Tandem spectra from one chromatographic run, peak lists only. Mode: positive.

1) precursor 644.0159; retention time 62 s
285.065 18.3
310.166 23.9
314.854 20.6
430.861 25.6
462.226 17.2
466.236 19.4
466.876 17.2
483.264 19.4
486.113 20.0
491.511 17.8
503.139 18.3
503.726 18.9
504.055 17.8
509.732 19.4
519.064 18.9
540.158 18.3
571.688 20.6
644.013 100.0

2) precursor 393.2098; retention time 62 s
206.883 4.3
233.888 3.8
280.862 3.9
284.323 4.9
289.202 3.8
290.852 3.9
298.248 4.7
313.916 3.8
314.153 5.8
318.860 4.5
321.838 4.5
333.352 4.9
336.886 7.3
354.894 13.2
356.887 4.3
360.852 4.3
377.900 4.6
393.211 100.0

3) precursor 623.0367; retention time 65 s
247.939 8.4
287.953 9.6
289.946 16.0
291.941 9.1
311.953 10.9
331.962 18.4
349.965 8.8
352.947 10.8
393.971 21.1
413.978 23.0
415.971 9.5
455.992 15.1
475.998 14.8
477.996 38.3
540.011 76.0
541.015 9.2
558.017 32.1
623.036 100.0

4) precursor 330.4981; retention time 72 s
206.892 19.1
209.887 27.9
227.885 39.7
236.871 21.4
237.883 33.2
242.933 14.1
246.913 30.9
250.271 17.2
257.891 19.8
260.915 20.6
263.909 100.0
264.909 30.9
265.211 14.5
267.871 14.9
281.898 16.0
290.917 15.3
298.881 24.8
308.216 15.6

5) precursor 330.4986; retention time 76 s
209.877 30.0
227.891 25.5
229.078 9.8
237.879 14.3
242.917 16.7
245.897 23.1
246.900 21.0
249.898 11.1
254.886 13.5
263.906 100.0
264.912 23.9
265.911 20.7
270.928 10.3
281.930 11.1
287.911 15.1
290.899 11.7
292.900 13.3
299.904 10.6

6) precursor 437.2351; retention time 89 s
226.998 9.0
243.122 9.5
275.916 9.2
284.861 9.7
301.941 9.0
303.300 9.9
315.852 9.5
321.389 9.9
344.382 10.9
350.884 9.7
358.157 9.9
375.821 9.5
378.878 16.7
390.849 12.1
396.887 25.0
414.860 9.2
415.333 10.4
437.234 100.0

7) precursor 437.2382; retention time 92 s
206.883 7.6
290.885 7.3
295.349 11.1
297.995 7.6
313.211 6.9
314.852 16.5
329.407 6.9
331.221 9.8
354.163 7.6
357.875 13.1
360.857 7.4
368.427 7.1
368.877 10.0
378.873 14.5
380.853 10.3
382.841 8.7
396.887 7.3
437.236 100.0

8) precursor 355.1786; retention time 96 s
237.888 30.3
253.945 25.8
254.880 34.1
256.899 28.0
258.897 92.4
268.951 34.1
269.914 29.5
273.191 29.5
276.910 100.0
281.867 26.5
288.899 27.3
294.919 93.9
295.921 38.6
296.933 33.3
312.927 34.1
318.909 27.3
320.836 28.0
328.955 26.5

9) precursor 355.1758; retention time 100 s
227.104 18.1
230.944 19.8
244.935 19.8
245.883 23.1
249.203 23.6
258.916 57.7
274.982 26.9
276.906 34.6
278.909 57.7
284.859 18.1
292.987 20.9
294.919 100.0
295.912 18.1
296.922 31.9
300.973 18.7
306.249 23.6
330.820 19.2
332.387 19.2

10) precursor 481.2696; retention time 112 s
240.871 6.2
274.837 6.9
325.854 14.9
330.159 7.7
334.156 7.4
353.096 7.0
360.835 6.2
361.325 6.4
361.822 8.2
365.859 8.2
376.865 6.2
386.179 6.7
396.278 6.5
417.844 8.4
421.056 6.5
439.845 10.2
446.249 6.9
481.265 100.0

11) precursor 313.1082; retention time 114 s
172.059 19.9
194.910 22.3
195.041 28.3
212.904 30.7
224.900 25.9
228.061 20.5
237.873 19.9
258.903 31.3
259.902 31.9
266.906 24.1
269.953 27.7
272.891 25.9
281.942 21.1
283.067 24.7
286.909 34.3
294.916 100.0
299.913 34.3
301.095 25.9

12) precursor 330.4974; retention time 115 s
203.932 11.3
205.882 23.9
206.883 11.6
209.879 13.1
223.936 9.8
227.888 26.3
237.885 36.1
238.895 10.7
242.904 12.2
244.117 11.6
245.893 16.2
261.935 10.1
262.922 11.0
263.909 100.0
265.907 15.9
291.897 10.4
298.876 11.3
299.902 20.5

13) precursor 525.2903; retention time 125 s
222.174 5.2
302.895 5.3
333.846 5.8
365.664 5.0
386.779 5.3
390.311 5.8
396.481 5.0
398.807 4.9
400.872 5.0
412.863 6.0
435.142 5.3
438.233 6.0
446.128 5.8
457.060 4.9
468.838 5.9
488.886 5.2
495.590 5.0
525.291 100.0

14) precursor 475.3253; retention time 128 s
241.059 9.6
282.842 9.1
297.940 10.4
322.837 12.7
338.891 9.6
345.969 9.4
351.146 9.4
353.322 9.1
365.042 9.6
381.234 10.2
387.106 9.9
405.095 10.4
413.874 10.7
420.154 9.4
423.834 11.9
430.884 9.6
432.868 9.6
475.328 100.0

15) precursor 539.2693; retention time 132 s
269.129 15.0
344.359 15.9
381.147 18.9
389.304 14.5
391.193 15.4
392.835 22.0
410.841 15.4
413.180 14.5
423.099 14.5
424.824 17.2
428.862 27.3
446.262 15.0
446.850 15.0
469.808 15.4
473.837 19.4
481.255 43.2
536.299 16.7
539.274 100.0

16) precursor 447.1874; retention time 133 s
223.059 8.6
253.927 11.2
262.917 8.6
287.112 14.8
289.810 9.3
305.224 11.7
343.841 10.3
344.158 9.8
355.436 10.8
363.327 10.5
365.822 8.9
372.866 9.3
378.463 8.9
399.828 10.3
404.823 8.9
414.849 10.5
417.858 8.9
447.188 100.0

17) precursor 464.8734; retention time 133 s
227.058 27.8
293.057 24.6
298.986 22.5
308.899 22.5
323.234 24.1
347.857 23.5
351.804 21.4
357.875 21.4
365.879 25.7
370.867 22.5
371.815 38.0
379.841 42.8
388.863 28.3
394.883 22.5
395.137 21.4
411.842 25.1
425.834 24.6
463.150 100.0

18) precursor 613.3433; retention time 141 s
228.933 1.5
361.822 1.6
373.174 2.0
374.456 1.5
428.374 1.5
439.341 1.8
451.801 1.5
478.930 1.6
482.928 1.9
484.803 1.5
489.252 2.1
490.438 1.7
493.237 1.6
502.439 1.6
514.065 1.6
518.744 2.0
529.867 1.6
613.345 100.0

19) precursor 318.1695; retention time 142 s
174.896 50.0
186.062 36.8
213.938 66.2
217.017 41.2
234.064 42.7
234.874 70.6
234.952 69.1
238.867 41.2
260.918 100.0
266.906 51.5
267.922 42.7
268.920 41.2
282.914 45.6
284.904 44.1
295.064 38.2
301.029 41.2
315.669 48.5
316.175 47.1

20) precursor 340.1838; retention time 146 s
204.889 55.1
246.874 50.7
259.876 47.8
261.051 52.2
267.917 52.2
278.906 92.8
286.876 52.2
292.911 62.3
295.925 53.6
296.918 55.1
299.913 100.0
300.885 59.4
318.007 52.2
330.379 58.0
335.077 58.0
337.177 59.4
337.669 98.5
340.181 65.2

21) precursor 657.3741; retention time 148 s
270.092 6.5
285.108 7.0
323.108 8.0
381.881 6.5
391.382 7.4
485.467 7.4
495.533 8.2
502.468 10.2
518.770 8.8
526.146 9.8
541.522 7.8
560.586 7.8
569.374 7.2
575.796 8.0
584.363 6.7
614.546 6.8
623.236 6.7
657.372 100.0

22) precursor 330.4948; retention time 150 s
209.053 19.2
210.872 32.4
224.117 25.3
227.068 45.6
228.056 24.7
229.071 26.9
237.890 24.2
245.076 26.9
245.882 50.5
246.911 29.7
256.889 27.5
263.084 44.5
263.914 100.0
264.906 20.9
276.912 21.4
290.901 21.4
299.903 47.2
308.901 23.6

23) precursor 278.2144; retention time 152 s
187.099 5.0
196.062 7.2
198.936 46.5
200.935 5.9
208.927 12.9
212.914 7.6
216.939 7.8
217.944 8.5
222.916 8.5
226.049 6.5
234.956 100.0
235.951 11.4
236.952 18.1
240.950 7.0
252.966 10.5
253.965 10.3
257.973 5.3
278.211 10.9

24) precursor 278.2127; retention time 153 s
178.898 4.2
193.944 4.2
198.933 31.9
199.931 5.3
200.930 8.3
209.929 7.3
213.081 5.1
216.810 4.2
216.945 24.5
234.954 100.0
235.068 4.8
235.954 27.7
236.953 17.6
252.958 10.9
253.971 7.3
256.869 4.5
261.936 6.4
278.211 16.9

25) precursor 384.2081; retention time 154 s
165.090 84.0
218.899 76.0
223.078 64.0
225.034 70.0
273.910 84.0
287.849 100.0
288.881 70.0
289.842 68.0
290.005 96.0
299.935 88.0
329.326 74.0
334.354 70.0
337.391 72.0
341.985 76.0
343.318 68.0
359.250 96.0
359.886 66.0
384.208 74.0

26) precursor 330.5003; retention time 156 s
201.002 24.6
209.053 45.0
224.897 22.8
226.106 26.3
227.069 28.1
227.885 58.5
233.840 23.4
237.885 19.9
245.073 74.9
245.892 22.2
254.875 37.4
258.055 19.9
263.905 100.0
272.896 46.8
275.906 24.0
289.257 22.8
299.902 22.8
305.904 28.1

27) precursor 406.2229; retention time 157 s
230.934 25.9
233.294 31.7
270.920 25.9
273.044 56.8
288.910 34.5
291.049 100.0
297.889 30.2
301.062 36.7
309.070 32.4
310.060 26.6
330.333 28.1
342.858 33.8
343.047 26.6
351.010 47.5
351.373 30.2
369.016 94.2
403.226 32.4
406.224 95.7

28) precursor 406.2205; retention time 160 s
221.932 13.6
244.855 16.3
262.942 12.6
286.860 14.6
290.831 11.9
294.834 28.6
297.038 12.6
303.967 13.6
307.892 12.9
343.047 12.6
351.003 15.0
352.869 13.3
360.372 13.3
362.938 12.6
369.015 47.9
386.229 12.6
403.724 13.9
406.221 100.0

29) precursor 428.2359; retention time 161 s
254.880 10.8
255.899 9.5
266.864 10.6
272.317 10.3
275.884 10.3
282.182 13.6
284.872 15.3
290.179 10.8
306.846 10.1
309.190 11.3
311.880 15.3
314.854 14.3
328.378 12.3
330.874 11.1
332.860 10.3
338.364 11.3
347.346 10.8
428.235 100.0

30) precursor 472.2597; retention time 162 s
246.887 13.6
250.876 14.0
263.842 13.3
266.895 16.7
269.045 15.1
341.349 13.3
352.174 18.6
361.204 14.8
365.846 17.0
392.827 21.2
396.849 15.1
399.126 15.1
413.348 14.4
415.857 18.2
425.515 14.0
434.336 14.0
447.848 17.0
472.259 100.0

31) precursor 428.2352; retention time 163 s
244.177 8.5
262.126 9.2
265.190 9.4
267.859 7.9
310.880 8.1
324.818 12.6
327.327 10.0
329.893 13.5
330.889 9.8
335.140 10.7
346.898 8.8
353.156 8.8
356.876 12.0
364.840 8.3
386.855 9.0
387.859 9.0
425.223 12.8
428.234 100.0

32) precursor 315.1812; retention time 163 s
194.913 45.1
198.004 30.4
204.883 54.9
206.883 34.3
215.882 42.2
220.884 35.3
224.881 35.3
226.864 39.2
246.876 30.4
253.935 35.3
257.196 46.1
258.014 35.3
258.898 45.1
273.913 32.4
280.915 35.3
294.921 52.9
296.906 43.1
312.934 100.0

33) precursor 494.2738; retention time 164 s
206.920 13.6
241.941 14.8
307.858 19.5
311.892 14.0
314.862 34.3
344.051 15.6
362.307 13.6
363.303 14.0
387.144 16.0
414.827 16.3
421.266 14.4
426.801 14.4
431.851 20.6
435.142 14.0
444.137 14.4
449.838 14.4
455.299 15.6
494.277 100.0

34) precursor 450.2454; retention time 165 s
223.030 7.2
289.181 7.2
314.860 7.7
332.873 7.0
350.875 9.9
359.238 7.2
374.883 9.1
378.846 7.2
396.846 17.9
397.866 8.1
410.899 12.0
414.856 24.4
415.852 7.2
416.864 7.8
432.874 7.0
447.239 10.1
448.236 11.3
450.248 100.0

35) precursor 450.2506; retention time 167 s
251.062 18.8
261.868 16.7
269.056 16.3
272.896 24.1
303.822 15.9
318.853 19.6
332.867 24.1
337.813 16.3
341.247 18.4
350.868 25.3
362.040 15.1
365.879 21.2
374.882 33.5
378.848 19.6
392.896 40.8
410.902 15.5
414.864 39.2
450.250 100.0

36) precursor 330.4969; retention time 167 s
214.909 30.2
221.880 43.4
228.893 29.5
229.937 31.0
232.944 29.5
233.937 27.1
236.877 39.5
237.883 72.9
241.128 65.1
245.890 57.4
254.870 27.1
258.896 27.9
263.907 100.0
264.905 27.9
265.877 30.2
293.905 27.9
298.105 31.8
308.910 41.9

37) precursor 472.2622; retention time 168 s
202.950 3.1
234.876 2.7
246.874 2.9
255.879 4.2
265.211 3.0
313.160 2.9
336.034 2.6
344.032 3.0
348.821 2.7
360.937 3.2
394.864 3.0
413.278 2.6
414.860 3.4
443.466 2.8
468.303 2.6
469.249 9.8
470.257 2.5
472.260 100.0

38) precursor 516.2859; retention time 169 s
328.297 19.6
335.118 17.8
352.892 16.0
360.889 25.3
362.380 24.0
369.844 28.9
379.836 18.7
398.798 18.7
417.845 26.2
428.862 23.6
431.784 18.7
432.831 20.4
445.859 23.6
456.842 16.4
472.174 18.7
493.945 16.4
514.262 33.8
516.289 100.0

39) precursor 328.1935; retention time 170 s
147.083 10.3
162.074 8.1
193.953 8.5
223.104 9.2
223.936 7.2
227.886 17.1
232.944 8.8
237.880 8.3
241.126 100.0
242.133 17.7
242.927 8.8
261.920 8.5
263.912 35.2
269.930 14.0
281.933 7.7
287.907 14.2
293.883 11.2
328.192 9.8

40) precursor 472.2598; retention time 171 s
271.088 23.5
306.350 23.5
325.849 32.0
353.839 24.8
359.123 23.5
361.785 26.1
373.174 24.2
376.866 45.8
386.082 26.8
396.853 39.2
399.686 24.2
405.853 41.2
410.833 27.4
414.854 44.4
423.781 24.8
430.886 41.2
432.865 43.1
472.259 100.0

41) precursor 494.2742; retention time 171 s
193.953 2.8
296.868 2.6
317.155 2.5
320.835 2.5
326.924 3.0
335.918 2.8
342.362 2.9
360.878 2.6
378.843 2.4
396.037 2.8
396.354 2.7
420.915 3.0
449.230 2.6
481.906 2.5
486.591 2.6
491.273 3.3
492.770 3.6
494.274 100.0

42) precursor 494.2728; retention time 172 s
233.944 3.2
235.940 3.6
307.344 3.8
315.854 4.6
318.348 4.2
319.110 5.7
324.152 3.3
342.840 3.9
349.071 4.2
371.157 3.9
392.814 3.9
397.345 3.2
409.173 3.6
438.887 3.3
442.835 6.5
491.780 4.9
492.239 3.7
494.273 100.0

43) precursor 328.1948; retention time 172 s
147.083 7.2
172.938 8.1
224.929 7.8
226.101 20.5
230.876 7.2
235.026 7.2
237.885 14.1
241.126 100.0
242.126 18.9
243.886 6.8
245.899 9.3
251.882 8.7
258.855 7.2
261.930 10.5
263.035 6.8
263.914 32.8
264.900 8.9
328.194 33.0

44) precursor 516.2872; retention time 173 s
237.961 2.6
252.879 2.7
294.911 2.8
297.104 3.0
299.902 2.8
306.060 3.1
311.977 2.8
323.842 3.3
330.850 4.0
342.917 2.6
357.048 2.8
362.368 2.8
388.110 3.5
389.732 3.1
389.820 2.8
397.675 2.8
415.009 3.0
516.287 100.0

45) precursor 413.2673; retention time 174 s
177.928 32.5
224.895 35.1
239.873 34.2
242.884 41.0
277.857 39.3
288.931 29.1
316.854 47.0
319.885 32.5
328.932 41.0
334.867 35.1
338.141 41.9
340.842 29.9
356.867 38.5
357.048 31.6
361.846 29.9
368.895 60.7
385.765 35.9
413.270 100.0

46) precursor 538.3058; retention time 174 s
245.024 13.1
351.792 12.7
353.132 11.3
359.207 15.2
361.204 11.3
390.084 14.5
400.145 14.1
413.115 12.4
416.796 11.7
433.495 12.4
436.113 12.0
441.776 11.7
444.500 14.5
488.393 11.7
499.301 12.7
506.706 17.0
512.116 13.4
538.301 100.0

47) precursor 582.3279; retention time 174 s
303.956 10.8
353.839 12.1
368.893 11.4
374.875 12.4
378.749 13.3
387.069 11.1
392.839 19.4
428.841 13.6
446.872 20.6
456.828 13.0
470.568 11.4
477.773 16.2
480.408 11.4
493.548 11.4
524.276 14.9
524.768 11.4
538.811 13.0
582.325 100.0

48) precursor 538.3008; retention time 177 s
201.989 3.9
251.029 4.6
326.670 3.8
389.149 3.9
390.361 4.3
392.847 5.0
393.289 4.0
407.164 3.9
411.432 4.0
415.281 4.7
466.815 4.2
468.772 4.9
486.802 5.2
500.683 4.3
535.286 6.4
535.782 5.3
536.299 4.4
538.301 100.0

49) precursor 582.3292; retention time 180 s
273.128 2.9
332.859 2.9
348.333 3.1
392.809 3.3
410.842 3.7
428.855 3.4
430.395 2.9
432.771 3.0
446.865 6.0
464.869 3.0
467.132 3.2
471.053 3.8
474.476 3.1
493.789 3.1
504.127 3.1
504.270 3.0
526.015 3.9
582.327 100.0

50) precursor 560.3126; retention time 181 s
287.162 25.2
370.885 23.2
373.457 24.5
400.304 28.4
410.269 23.9
410.799 25.8
418.836 25.2
436.433 36.1
441.782 34.8
443.863 26.4
449.527 28.4
463.762 25.8
464.751 27.1
468.027 23.2
470.804 26.4
492.303 31.0
536.801 29.7
560.316 100.0

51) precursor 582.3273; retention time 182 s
296.874 5.6
374.826 5.3
381.908 6.0
392.831 5.5
398.858 6.5
401.817 5.6
412.813 5.6
423.480 5.6
428.858 6.8
439.448 6.8
440.732 6.2
446.861 10.6
461.007 5.5
464.879 6.2
471.357 6.2
570.744 5.6
579.811 5.5
582.326 100.0

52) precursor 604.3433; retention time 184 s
176.070 15.7
387.119 14.4
392.884 14.8
394.820 16.1
398.896 15.3
420.860 15.3
423.125 15.3
431.123 22.0
443.077 16.1
444.756 18.2
449.155 14.4
461.801 14.8
463.158 22.0
491.087 14.8
504.867 19.1
511.943 14.8
573.992 15.7
604.346 100.0

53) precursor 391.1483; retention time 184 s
223.078 39.5
243.868 22.7
258.035 23.3
263.108 22.1
269.076 24.4
269.945 22.1
283.840 24.4
291.897 21.5
294.364 27.9
304.100 41.3
305.848 25.0
319.840 29.1
332.294 23.8
349.881 22.1
354.883 23.3
359.014 25.6
373.864 21.5
389.251 100.0

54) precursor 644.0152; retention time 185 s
217.919 18.7
226.087 15.1
316.860 15.1
323.326 17.8
343.082 19.2
350.418 15.1
401.894 17.8
430.868 37.0
474.796 15.5
485.134 16.4
486.901 17.8
511.842 15.1
517.439 16.4
522.730 17.3
532.791 18.7
536.387 15.5
537.436 16.0
644.017 100.0

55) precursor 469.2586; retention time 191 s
215.007 40.5
252.963 40.5
275.858 44.0
285.136 71.4
296.852 41.7
314.868 42.8
328.916 42.8
342.865 44.0
351.871 41.7
363.991 46.4
372.840 44.0
376.860 48.8
407.216 41.7
412.900 83.3
430.897 46.4
448.118 46.4
448.321 42.8
467.261 100.0

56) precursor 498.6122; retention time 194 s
218.031 47.4
296.852 51.3
297.347 52.6
315.364 51.3
338.916 53.9
353.841 63.1
356.159 48.7
365.873 56.6
371.774 57.9
376.892 56.6
394.848 100.0
397.474 55.2
403.816 59.2
436.357 51.3
442.168 48.7
450.207 48.7
473.190 65.8
496.955 73.7

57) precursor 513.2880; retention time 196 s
226.134 38.5
231.147 39.6
253.843 45.1
295.898 46.2
311.111 38.5
323.866 69.3
357.195 52.7
384.817 44.0
387.862 40.7
400.250 39.6
429.473 50.6
432.477 45.1
436.149 40.7
438.840 60.4
452.839 47.3
467.378 39.6
496.348 47.3
511.294 100.0

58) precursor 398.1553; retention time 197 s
227.059 51.8
232.086 69.5
233.903 43.3
241.064 29.8
245.081 35.4
252.085 31.2
266.859 39.7
293.900 31.2
300.894 36.2
304.110 100.0
309.878 35.4
314.850 33.3
331.229 31.9
332.875 34.0
354.906 86.5
355.894 37.6
359.898 40.4
377.908 38.3

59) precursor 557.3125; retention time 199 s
291.048 15.5
323.074 11.2
365.188 14.8
375.098 13.3
383.190 24.9
400.132 12.7
413.832 10.9
422.326 11.8
432.765 13.9
435.821 11.8
436.739 12.1
462.761 10.9
474.282 12.1
483.405 12.1
501.925 11.2
540.959 13.3
555.652 20.3
557.305 100.0

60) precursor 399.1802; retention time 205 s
224.900 19.8
235.099 15.3
240.163 24.2
256.879 18.1
263.884 17.3
266.854 14.9
274.881 15.3
282.891 16.1
299.902 15.7
308.026 21.8
311.870 29.4
318.886 30.2
331.229 18.1
337.154 17.3
347.867 19.4
354.187 14.9
355.893 21.0
399.181 100.0

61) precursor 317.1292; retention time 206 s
183.040 19.8
209.064 24.0
213.885 32.9
224.069 22.2
227.064 100.0
232.081 22.8
235.911 19.2
239.104 20.4
240.980 20.4
243.858 31.1
245.077 39.5
248.117 19.2
261.922 21.0
263.079 26.3
267.927 21.0
293.042 19.2
294.922 19.2
296.918 20.4

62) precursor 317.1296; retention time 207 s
153.021 25.0
157.929 26.4
171.037 26.4
180.043 22.9
194.917 36.4
201.907 26.4
209.064 25.7
227.063 51.4
229.078 22.9
232.079 30.7
245.073 100.0
246.073 24.3
252.940 22.1
282.231 25.0
282.913 27.9
287.817 25.7
296.918 25.0
306.930 24.3

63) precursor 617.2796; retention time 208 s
206.975 7.3
267.938 8.2
383.186 7.2
428.044 8.9
429.179 17.7
431.178 11.8
455.228 10.7
457.196 7.2
478.007 10.9
485.748 7.9
495.547 7.3
536.727 7.2
540.000 31.7
558.020 8.6
558.927 7.2
595.324 7.0
614.688 7.2
617.276 100.0

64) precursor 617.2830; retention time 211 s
245.143 3.8
249.086 3.8
311.155 4.1
331.951 6.7
338.892 3.9
383.177 7.2
401.383 3.8
410.856 3.9
429.173 19.5
445.155 4.8
446.859 3.6
455.224 5.9
472.354 4.4
475.995 5.7
531.379 3.9
540.013 24.1
558.028 5.9
617.283 100.0

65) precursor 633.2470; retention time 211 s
245.069 12.2
287.082 12.5
350.856 10.3
431.837 10.5
438.086 10.0
445.142 100.0
446.137 20.8
455.227 10.0
461.783 10.0
463.157 21.4
478.107 12.2
512.506 10.0
518.149 11.4
529.867 10.5
544.806 10.0
627.077 10.8
629.298 11.4
633.249 67.2

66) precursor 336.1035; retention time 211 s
214.125 10.6
219.069 9.8
224.852 11.1
251.913 10.1
254.057 11.1
258.905 37.8
260.897 23.6
272.833 10.4
273.104 12.2
276.912 100.0
277.903 19.2
278.915 20.2
291.114 10.1
294.922 79.8
299.074 10.4
299.913 13.2
312.930 30.1
333.274 11.1

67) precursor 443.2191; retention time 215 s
177.091 16.2
205.876 10.2
207.112 9.7
263.108 10.8
267.952 12.1
305.024 14.3
316.009 11.6
345.775 10.2
360.247 10.2
360.852 11.1
364.854 9.4
378.079 10.5
381.179 29.9
383.199 14.3
384.207 9.7
391.399 10.8
413.213 26.1
443.224 100.0

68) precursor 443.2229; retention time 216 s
177.093 10.9
200.109 7.3
243.858 7.8
244.067 7.8
272.928 8.2
295.853 8.2
332.224 7.8
337.160 11.3
348.821 7.8
381.190 19.5
382.190 20.2
383.203 17.5
383.677 7.8
390.853 8.9
406.238 8.9
413.215 41.0
430.302 8.0
443.223 100.0

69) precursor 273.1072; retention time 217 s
173.937 5.0
186.950 7.6
191.899 6.0
198.936 21.7
203.077 9.7
208.933 8.8
216.944 23.9
217.881 9.1
233.294 6.9
234.951 100.0
235.955 6.3
242.983 6.9
246.123 4.1
247.175 4.7
252.961 18.6
256.879 5.0
267.062 8.8
271.119 8.5

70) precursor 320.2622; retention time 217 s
153.017 20.5
195.875 19.9
204.880 19.9
210.086 18.0
213.891 19.9
228.197 36.0
236.881 26.1
245.870 16.8
246.874 28.6
250.049 19.9
259.914 47.8
263.884 27.3
267.917 20.5
270.941 18.6
274.897 23.0
277.072 18.6
277.942 18.0
320.263 100.0

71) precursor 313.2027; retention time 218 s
174.896 15.5
195.929 14.0
197.045 16.4
215.873 21.7
225.024 14.0
251.917 15.5
258.900 28.5
259.091 14.5
259.902 27.5
266.885 14.5
268.918 19.3
269.909 17.4
270.060 15.5
276.903 25.1
294.927 43.0
297.903 31.4
310.717 14.5
313.202 100.0

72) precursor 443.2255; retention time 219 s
177.092 5.9
207.100 2.6
262.922 2.5
263.087 2.5
283.161 7.2
292.159 2.5
337.162 3.2
368.895 3.3
381.193 21.0
382.203 4.1
383.206 12.9
384.212 3.5
385.883 2.7
411.206 2.7
413.223 13.7
414.225 2.8
423.244 2.6
443.225 100.0

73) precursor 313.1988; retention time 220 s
176.900 11.0
196.027 14.8
212.202 13.7
212.923 16.5
233.920 12.7
235.118 12.4
238.887 10.7
245.898 13.7
249.968 12.7
250.187 13.4
251.058 12.0
252.925 10.7
254.870 24.7
272.980 11.0
290.907 21.7
294.243 16.1
295.919 13.4
313.200 100.0

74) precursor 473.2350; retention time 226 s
269.914 17.8
283.140 17.3
302.347 17.3
312.810 19.3
318.103 20.3
346.361 21.8
346.835 19.8
365.359 18.3
381.209 19.3
382.854 18.8
390.878 18.3
395.061 17.8
395.859 22.3
402.316 16.7
420.834 25.9
431.162 17.8
461.130 22.8
473.228 100.0

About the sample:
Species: Cyanobacteria
Instrument: microTOF LC
Preparation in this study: Crude extracts and 75% and 100% MeOH fractions after C8 chromatography; analysed by LC-MS on a microTOF LC instrument.
Study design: Extracts of freshwater cyanobacteria strains from a culture collection were profiled by LC-MS. Crude extracts and selected fractions (75% and 100% MeOH) after C8 chromatography were analysed. No explicit comparison is designed.
Material: culture extract
Setting: freshwater
Method: microTOF LC
Title: Freshwater Cyanobacteria Crudes and Fractions University of Hawaii at Manoa
